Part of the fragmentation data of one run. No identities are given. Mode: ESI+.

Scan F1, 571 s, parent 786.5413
# m/z	Rel. Int.
117.094	1
148.005	1
157.106	1
184.073	1
233.177	1
389.249	1
398.878	1
420.856	1
447.299	1
466.869	1
486.269	1
505.333	1
540.798	1
563.378	1
621.420	1
679.469	1
757.520	3
758.024	2
758.529	1
773.263	1
773.530	1
783.494	1
783.538	1
783.598	2
784.028	2
784.270	3
784.524	4
784.601	1
784.710	1
784.774	3
784.967	1
785.011	1
786.544	100

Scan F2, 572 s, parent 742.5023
# m/z	Rel. Int.
117.092	2
158.968	2
447.295	2
505.334	2
525.851	1
563.375	3
678.603	2
679.455	2
717.479	1
719.493	2
720.007	2
725.498	14
725.743	4
725.833	7
725.983	3
726.023	2
726.170	3
726.245	2
726.501	2
737.500	2
738.501	1
739.520	4
739.572	9
739.979	1
740.180	6
740.517	10
740.679	2
740.842	7
740.905	1
742.500	100

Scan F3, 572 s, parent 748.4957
# m/z	Rel. Int.
226.948	2
313.198	2
351.217	3
389.251	4
447.296	4
621.425	3
678.601	4
679.601	3
725.501	99
725.669	2
725.834	100
726.003	3
726.171	68
726.507	38
726.841	20
727.173	5
744.506	3
744.843	15
745.180	21
745.519	19
745.855	6
746.188	6
746.302	3
746.543	5

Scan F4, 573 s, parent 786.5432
# m/z	Rel. Int.
117.091	1
186.127	1
389.254	1
447.293	1
486.262	1
505.336	1
563.376	1
621.422	1
679.460	1
757.529	1
783.531	1
783.602	1
784.018	1
784.272	2
784.524	2
784.781	1
786.544	100

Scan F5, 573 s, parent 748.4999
# m/z	Rel. Int.
226.954	4
677.462	2
678.605	3
679.604	2
725.500	94
725.720	2
725.836	100
725.989	3
726.171	65
726.504	32
726.840	16
727.169	6
744.509	3
744.845	17
744.994	2
745.183	19
745.448	3
745.521	18
745.848	7
746.180	3
746.559	3
748.507	5

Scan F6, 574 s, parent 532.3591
# m/z	Rel. Int.
158.964	16
226.953	5
529.390	9
530.387	10
532.363	100

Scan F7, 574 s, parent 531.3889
# m/z	Rel. Int.
90.979	5
158.964	5
529.324	5
529.375	9
531.391	100

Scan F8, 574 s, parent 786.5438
# m/z	Rel. Int.
175.133	1
389.250	1
447.293	1
505.334	1
563.378	1
679.459	1
784.028	1
784.269	1
784.531	1
784.772	1
786.543	100

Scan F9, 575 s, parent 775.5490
# m/z	Rel. Int.
115.076	24
117.092	94
157.104	36
157.124	34
175.133	61
186.128	29
215.143	19
226.953	30
233.174	20
313.197	29
331.211	27
371.240	34
389.252	99
390.261	26
447.294	97
505.336	81
506.345	24
563.380	56
564.383	26
621.421	56
622.410	22
679.463	63
680.459	18
725.502	20
726.177	24
726.503	23
737.504	38
738.495	19
742.500	25
758.763	20
772.526	32
773.012	62
773.265	84
773.521	100
773.769	55
774.023	44

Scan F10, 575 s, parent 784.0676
# m/z	Rel. Int.
117.093	49
157.108	29
175.135	46
186.124	38
233.176	34
389.254	62
447.295	66
505.339	100
563.376	79
621.417	58
622.419	34
679.459	48
680.461	24
725.839	39
726.168	24
737.505	41
780.517	35
781.017	29
781.529	25
781.562	31
781.599	27
782.527	38

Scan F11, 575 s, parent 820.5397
# m/z	Rel. Int.
786.543	100
786.936	2
787.044	91
787.548	42
788.048	19
788.550	5
806.288	3
817.045	3
817.294	3
817.555	4
818.555	4

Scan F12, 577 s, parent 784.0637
# m/z	Rel. Int.
117.093	75
157.106	41
157.122	27
175.133	64
186.126	45
233.176	28
389.254	90
447.295	100
448.297	31
505.338	88
506.338	36
563.378	97
564.384	38
621.419	88
622.421	28
679.461	57
725.840	34
726.169	25
737.504	51
781.020	27
782.524	33

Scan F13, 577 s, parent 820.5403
# m/z	Rel. Int.
786.544	100
787.045	100
787.548	56
788.048	23
788.555	6
817.556	3
818.550	2

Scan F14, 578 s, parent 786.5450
# m/z	Rel. Int.
117.092	1
389.251	1
447.295	1
505.335	1
563.376	1
621.417	1
784.275	1
784.527	1
786.544	100

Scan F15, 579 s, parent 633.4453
# m/z	Rel. Int.
90.977	17
158.965	46
211.095	13
226.953	100
227.957	7
283.258	5
362.925	6
445.346	15
629.945	6
630.445	5
630.491	9
630.562	9
631.410	11
631.453	12
631.560	11
633.448	94

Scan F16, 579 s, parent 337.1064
# m/z	Rel. Int.
335.182	12
337.106	100

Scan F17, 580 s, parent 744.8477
# m/z	Rel. Int.
158.967	2
677.482	4
725.500	100
725.743	6
725.835	95
725.996	10
726.170	63
726.501	28
726.847	14
727.183	3
741.487	7
741.584	8
742.014	3
742.496	9
742.585	6
743.006	5
744.849	54

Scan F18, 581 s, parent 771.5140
# m/z	Rel. Int.
87.046	4
117.091	8
157.122	4
158.965	3
175.135	4
186.124	4
226.952	21
233.177	4
255.158	3
362.925	3
371.244	4
389.254	8
447.296	12
503.319	4
505.336	10
563.387	8
621.419	8
679.459	7
725.495	14
725.836	28
726.171	11
726.499	5
737.501	6
745.188	4
745.514	6
751.499	3
758.757	4
768.839	4
769.187	7
769.438	5
769.524	13
769.764	10
769.862	5
769.933	7
770.014	7
771.518	100

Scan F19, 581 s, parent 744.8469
# m/z	Rel. Int.
226.950	4
265.966	4
447.291	2
563.377	2
677.468	4
678.597	3
725.147	2
725.280	2
725.413	3
725.501	96
725.608	2
725.739	11
725.837	100
725.986	10
726.103	4
726.173	65
726.402	4
726.504	36
726.740	3
726.840	6
727.174	4
741.499	5
741.581	14
741.817	3
742.146	4
742.498	7
742.590	8
743.005	3
744.847	63

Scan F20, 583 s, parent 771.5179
# m/z	Rel. Int.
117.092	4
158.967	4
175.133	3
226.952	19
331.212	3
362.927	5
371.246	2
389.252	2
445.274	2
447.292	3
505.336	5
563.377	3
621.427	2
679.461	3
725.506	16
725.833	15
726.169	7
726.512	5
737.502	3
745.190	6
745.524	3
745.865	3
748.519	2
749.515	2
751.252	4
751.501	4
768.533	2
768.863	3
769.198	6
769.455	4
769.523	12
769.762	5
769.842	2
769.932	3
770.010	5
771.520	100

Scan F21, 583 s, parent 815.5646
# m/z	Rel. Int.
117.090	1
186.124	1
389.251	1
447.294	1
563.378	1
621.419	1
677.482	1
726.202	1
737.495	1
784.274	1
784.517	1
785.541	1
786.036	1
786.545	12
787.048	10
787.550	3
788.051	1
789.213	1
789.550	1
795.043	1
795.280	2
795.540	2
796.039	1
811.560	1
812.564	1
813.455	1
813.546	2
813.619	1
813.963	1
814.032	1
815.565	100

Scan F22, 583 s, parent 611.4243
# m/z	Rel. Int.
158.966	5
337.105	6
608.440	6
608.534	5
608.742	18
609.091	17
609.451	15
609.750	4
611.428	100

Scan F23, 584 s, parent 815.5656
# m/z	Rel. Int.
117.093	1
175.134	1
447.289	1
505.337	1
563.375	1
621.420	1
679.469	1
786.552	2
787.046	1
795.542	1
813.516	1
813.549	1
815.565	100

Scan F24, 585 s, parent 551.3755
# m/z	Rel. Int.
140.106	4
265.141	3
532.492	5
548.410	6
548.511	3
549.415	4
549.488	15
549.871	5
551.375	100

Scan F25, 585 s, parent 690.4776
# m/z	Rel. Int.
90.978	3
158.967	5
216.919	3
226.953	16
623.404	8
624.408	3
625.420	21
626.426	8
671.192	3
687.447	12
687.545	8
687.661	8
687.844	6
688.134	3
688.452	5
688.534	5
688.606	6
688.768	4
688.963	4
690.476	100

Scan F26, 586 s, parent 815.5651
# m/z	Rel. Int.
117.092	1
175.135	1
186.125	1
389.254	1
447.295	1
505.337	1
563.379	1
621.418	1
679.459	1
815.566	100

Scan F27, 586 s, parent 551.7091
# m/z	Rel. Int.
142.940	2
216.924	1
532.490	2
533.481	1
548.450	2
548.533	1
549.350	2
549.428	2
549.488	5
550.116	2
551.709	100

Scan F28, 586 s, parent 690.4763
# m/z	Rel. Int.
158.968	5
216.923	5
226.955	11
623.394	6
624.415	4
625.423	27
626.429	10
678.456	3
678.639	3
686.933	3
687.454	5
687.524	7
687.662	4
687.819	3
687.862	4
688.064	4
688.137	3
688.254	3
688.459	10
688.544	4
688.610	4
688.955	5
690.475	100

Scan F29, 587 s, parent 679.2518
# m/z	Rel. Int.
158.963	2
226.951	3
337.106	57
338.109	8
353.168	2
365.138	100
366.141	29
367.150	3
621.434	2
625.416	2
667.446	2
676.458	4
676.567	6
676.971	3
677.364	3
677.465	9
677.567	6
679.255	3

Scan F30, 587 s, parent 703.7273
# m/z	Rel. Int.
90.975	4
115.074	4
158.967	13
226.953	100
294.942	10
362.924	9
365.137	34
366.146	13
419.239	7
430.912	7
521.521	4
687.854	4
699.973	5
700.513	4
701.208	4
701.398	6
701.492	11
701.572	6
703.722	47

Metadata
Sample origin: Homo sapiens
Mass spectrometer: impact
Study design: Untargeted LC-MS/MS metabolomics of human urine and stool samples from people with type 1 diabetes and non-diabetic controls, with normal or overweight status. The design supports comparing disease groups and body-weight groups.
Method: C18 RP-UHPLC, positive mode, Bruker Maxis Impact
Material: Stool
Project: SEED - Disease-associated microbial species, for disease diagnosis and preventionof Type I diabetes
Keywords: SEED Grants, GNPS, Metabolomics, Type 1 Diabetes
